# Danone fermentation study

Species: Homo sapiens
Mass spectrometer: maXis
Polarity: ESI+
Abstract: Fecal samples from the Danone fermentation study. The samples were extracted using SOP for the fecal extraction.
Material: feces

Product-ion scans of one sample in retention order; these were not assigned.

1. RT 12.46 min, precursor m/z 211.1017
104.9511 6%
105.0321 38%
106.0192 6%
123.0433 6%
133.0868 6%
149.0599 100%
150.0665 11%
176.9814 8%
195.1434 8%
211.0979 8%

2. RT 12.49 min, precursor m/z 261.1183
175.0851 72%
183.0982 51%
188.0067 90%
196.9155 62%
207.1388 69%
225.1647 95%
237.9535 54%
246.9343 100%
247.8905 67%
256.9338 49%

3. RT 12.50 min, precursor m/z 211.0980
84.9627 6%
105.0341 43%
125.9673 5%
130.0862 14%
149.0582 100%
149.9380 7%
150.0629 10%
152.1170 7%
188.9278 11%
197.9445 6%

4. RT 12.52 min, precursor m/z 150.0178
77.0386 13%
89.0350 12%
105.0325 100%
121.9629 12%
123.1147 7%
126.9694 9%
128.0191 7%
132.0040 18%
134.0931 10%
135.1038 44%

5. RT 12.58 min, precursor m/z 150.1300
105.0335 61%
122.0177 5%
128.0163 5%
131.0131 6%
134.0094 5%
134.0963 7%
135.1026 12%
136.1073 4%
144.9834 5%
150.1275 100%

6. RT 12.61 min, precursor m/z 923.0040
247.9332 16%
319.9356 12%
321.9268 11%
433.9443 11%
545.9567 8%
565.9653 23%
657.9686 10%
677.9769 36%
789.9886 60%
923.0126 100%

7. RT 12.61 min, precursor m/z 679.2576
105.0338 8%
189.2428 8%
322.0471 7%
337.1051 74%
338.1158 19%
365.1351 100%
366.1419 14%
459.4397 7%
492.3972 7%
618.8967 7%

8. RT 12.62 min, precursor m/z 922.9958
247.9338 30%
321.9280 29%
433.9406 13%
451.9478 12%
454.9402 12%
565.9609 32%
677.9733 43%
678.9786 15%
789.9924 100%
790.9968 13%

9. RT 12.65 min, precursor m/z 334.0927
105.0377 10%
149.0592 100%
150.0636 19%
285.0514 4%

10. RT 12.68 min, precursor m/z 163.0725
83.0905 9%
104.9454 7%
105.0336 37%
117.9719 9%
120.0795 6%
120.9872 6%
127.9603 5%
134.0713 7%
139.9800 7%
163.0754 100%

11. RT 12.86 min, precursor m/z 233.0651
93.0695 29%
105.0366 100%
116.9934 39%
179.0068 59%
182.9900 41%
201.9237 32%
209.9700 29%
212.9360 29%
216.0371 55%
218.0674 39%

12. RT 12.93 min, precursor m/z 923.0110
245.9327 15%
247.9302 11%
250.9115 12%
321.9258 15%
453.9462 14%
454.9389 10%
677.9754 19%
678.9808 10%
789.9904 59%
923.0082 100%

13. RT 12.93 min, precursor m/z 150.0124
105.0338 100%
106.0325 30%
107.0050 27%
113.9640 14%
121.0667 15%
122.0174 13%
132.0078 18%
135.1090 43%
138.0927 20%

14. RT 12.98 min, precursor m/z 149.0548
105.0324 100%
106.0331 23%
132.0019 18%
135.1041 16%

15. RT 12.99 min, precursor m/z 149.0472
99.0038 9%
105.0342 100%
127.0336 15%
131.9267 14%

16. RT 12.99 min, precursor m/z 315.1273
105.0346 12%
149.0588 100%
150.0634 11%

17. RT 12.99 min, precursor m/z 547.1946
105.0311 8%
233.0811 26%
324.9348 6%
337.1033 100%
338.1090 15%
485.1060 6%
497.0551 6%
527.5090 5%
527.9982 5%
543.8405 5%
